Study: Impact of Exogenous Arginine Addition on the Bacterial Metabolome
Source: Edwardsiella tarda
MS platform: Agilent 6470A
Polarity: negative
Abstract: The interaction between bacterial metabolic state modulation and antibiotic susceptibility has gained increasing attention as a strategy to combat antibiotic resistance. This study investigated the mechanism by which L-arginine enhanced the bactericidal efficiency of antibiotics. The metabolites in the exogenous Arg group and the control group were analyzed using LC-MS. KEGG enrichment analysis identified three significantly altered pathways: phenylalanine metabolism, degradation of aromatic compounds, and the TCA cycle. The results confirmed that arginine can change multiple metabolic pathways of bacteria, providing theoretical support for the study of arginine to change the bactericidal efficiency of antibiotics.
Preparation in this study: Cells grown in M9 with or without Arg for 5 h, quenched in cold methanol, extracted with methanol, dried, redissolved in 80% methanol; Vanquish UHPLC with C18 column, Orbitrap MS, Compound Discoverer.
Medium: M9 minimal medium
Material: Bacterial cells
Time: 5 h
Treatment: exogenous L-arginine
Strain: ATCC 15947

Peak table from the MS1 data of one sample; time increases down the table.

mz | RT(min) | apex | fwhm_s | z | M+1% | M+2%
527.1826 | 10.43 | 3.0e6 | 5 | 1 | 21 | -
301.2382 | 10.43 | 2.3e6 | 4 | 1 | 22 | -
118.9255 | 10.43 | 1.2e6 | 4 | - | - | -
849.4505 | 10.43 | 9.6e5 | 5 | 1 | 47 | -
601.4416 | 10.43 | 8.5e5 | 3 | - | - | -
799.1337 | 10.43 | 5.2e5 | 6 | - | - | -
385.1908 | 10.44 | 9.1e5 | 5 | - | - | -
663.1578 | 10.45 | 1.2e6 | 6 | - | - | -
731.1456 | 10.45 | 7.0e5 | 6 | - | - | -
435.0952 | 10.46 | 2.7e6 | 4 | - | - | -
437.9671 | 10.46 | 8.3e5 | 3 | - | - | -
503.4436 | 10.46 | 5.1e5 | 6 | - | - | -
438.9999 | 10.46 | 5.0e5 | 2 | - | - | -
112.9635 | 10.47 | 5.4e5 | 3 | - | - | -
115.8978 | 10.47 | 5.3e5 | 3 | - | - | -
130.9170 | 10.47 | 4.7e5 | 3 | - | - | -
475.3277 | 10.49 | 7.3e5 | 4 | - | - | -
463.2072 | 10.49 | 4.9e5 | 62 | - | - | -
585.4321 | 10.50 | 7.3e5 | 4 | 1 | 58 | -
145.9224 | 10.52 | 9.5e5 | 16 | - | - | -
477.3424 | 10.53 | 9.9e5 | 5 | 1 | 42 | -
115.9234 | 10.53 | 9.0e5 | 8 | - | - | -
130.9478 | 10.53 | 5.8e5 | 9 | - | - | -
435.4131 | 10.54 | 2.6e6 | 6 | 1 | 21 | -
506.3245 | 10.54 | 1.4e6 | 5 | 1 | 22 | -
577.2760 | 10.54 | 1.0e6 | 10 | - | - | -
173.9252 | 10.55 | 2.7e6 | 13 | - | - | -
118.9255 | 10.55 | 1.2e6 | 5 | - | - | -
159.9458 | 10.55 | 9.4e5 | 12 | - | - | -
112.9797 | 10.55 | 5.1e5 | 6 | - | - | -
393.2778 | 10.57 | 1.8e6 | 5 | 1 | 22 | 33
440.2226 | 10.57 | 1.2e6 | 5 | 1 | 29 | -
457.2259 | 10.58 | 6.8e5 | 5 | - | - | -
423.2679 | 10.59 | 9.3e5 | 4 | - | - | -
436.2724 | 10.59 | 8.2e5 | 7 | - | - | -
423.2797 | 10.60 | 6.1e5 | 2 | - | - | -
403.2253 | 10.61 | 3.8e6 | 13 | 1 | 24 | -
463.2465 | 10.61 | 2.5e6 | 10 | - | - | -
435.2810 | 10.61 | 1.3e6 | 6 | - | - | -
313.0783 | 10.61 | 8.7e5 | 23 | - | - | -
165.0398 | 10.62 | 2.9e6 | 16 | - | - | -
223.0278 | 10.62 | 2.2e6 | 57 | - | - | -
149.0084 | 10.62 | 1.1e6 | 8 | - | - | -
622.3359 | 10.62 | 5.0e5 | 8 | - | - | -
349.2358 | 10.64 | 2.2e6 | 5 | 1 | 22 | -
443.2470 | 10.64 | 2.0e6 | 5 | 1 | 33 | 11
112.9798 | 10.64 | 5.9e5 | 4 | - | - | -
113.0077 | 10.65 | 1.0e6 | 4 | - | - | -
628.2183 | 10.65 | 6.5e5 | 7 | - | - | -
464.2504 | 10.65 | 6.1e5 | 10 | - | - | -
417.2230 | 10.65 | 5.9e5 | 5 | - | - | -
485.2101 | 10.65 | 4.5e5 | 5 | - | - | -
559.2266 | 10.66 | 3.6e6 | 9 | 1 | 23 | -
105.8129 | 10.66 | 1.0e6 | 9 | - | - | -
627.2145 | 10.67 | 2.0e6 | 8 | - | - | -
695.2025 | 10.67 | 1.1e6 | 8 | 1 | 27 | -
130.9366 | 10.67 | 7.1e5 | 15 | - | - | -
763.1902 | 10.67 | 6.0e5 | 9 | - | - | -
116.9312 | 10.67 | 5.2e5 | 14 | - | - | -
324.1339 | 10.69 | 5.2e5 | 10 | - | - | -
481.2104 | 10.69 | 4.9e5 | 9 | - | - | -
130.9491 | 10.70 | 1.3e6 | 9 | - | - | -
131.9505 | 10.71 | 8.3e5 | 8 | - | - | -
117.9349 | 10.73 | 1.9e6 | 8 | - | - | -
239.0593 | 10.73 | 1.8e6 | 34 | - | - | -
134.9205 | 10.73 | 1.3e6 | 8 | - | - | -
112.9705 | 10.73 | 7.6e5 | 26 | - | - | -
269.2484 | 10.73 | 7.2e5 | 5 | - | - | -
157.0105 | 10.73 | 6.2e5 | 38 | - | - | -
758.8676 | 10.73 | 5.7e5 | 37 | - | - | -
100.9510 | 10.73 | 5.5e5 | 8 | - | - | -
100.9363 | 10.73 | 5.1e5 | 5 | - | - | -
440.2231 | 10.74 | 2.3e6 | 5 | 1 | 35 | -
102.9307 | 10.74 | 1.6e6 | 8 | - | - | -
435.2677 | 10.74 | 1.0e6 | 22 | - | - | -
473.2211 | 10.74 | 8.1e5 | 6 | - | - | -
283.2638 | 10.74 | 7.6e5 | 5 | - | - | -
657.8892 | 10.74 | 7.5e5 | 42 | - | - | -
100.8265 | 10.74 | 6.6e5 | 5 | - | - | -
590.9025 | 10.74 | 5.1e5 | 46 | - | - | -
100.9135 | 10.74 | 4.6e5 | 6 | - | - | -
521.2874 | 10.74 | 6.4e5 | 13 | - | - | -
100.9356 | 10.74 | 5.0e5 | 6 | - | - | -
118.9255 | 10.75 | 1.9e6 | 14 | - | - | -
130.4962 | 10.75 | 4.5e5 | 10 | - | - | -
283.1101 | 10.76 | 1.7e6 | 9 | 1 | 18 | -
112.9894 | 10.78 | 1.3e6 | 6 | - | - | -
654.2335 | 10.79 | 6.4e5 | 10 | - | - | -
585.2424 | 10.80 | 3.9e6 | 10 | 1 | 27 | -
721.2184 | 10.80 | 1.2e6 | 10 | 1 | 34 | -
112.3168 | 10.80 | 8.9e5 | 10 | - | - | -
449.3031 | 10.82 | 5.5e5 | 11 | - | - | -
653.2304 | 10.83 | 2.3e6 | 10 | - | - | -
507.2253 | 10.83 | 4.6e5 | 10 | - | - | -
190.9276 | 10.83 | 2.0e6 | 2 | - | - | -
112.9799 | 10.83 | 7.0e5 | 7 | - | - | -
789.2063 | 10.83 | 6.3e5 | 9 | 1 | 33 | -
454.9266 | 10.92 | 7.0e5 | 48 | - | - | -
600.2536 | 10.92 | 4.7e5 | 43 | - | - | -
252.9031 | 10.93 | 4.8e5 | 45 | - | - | -
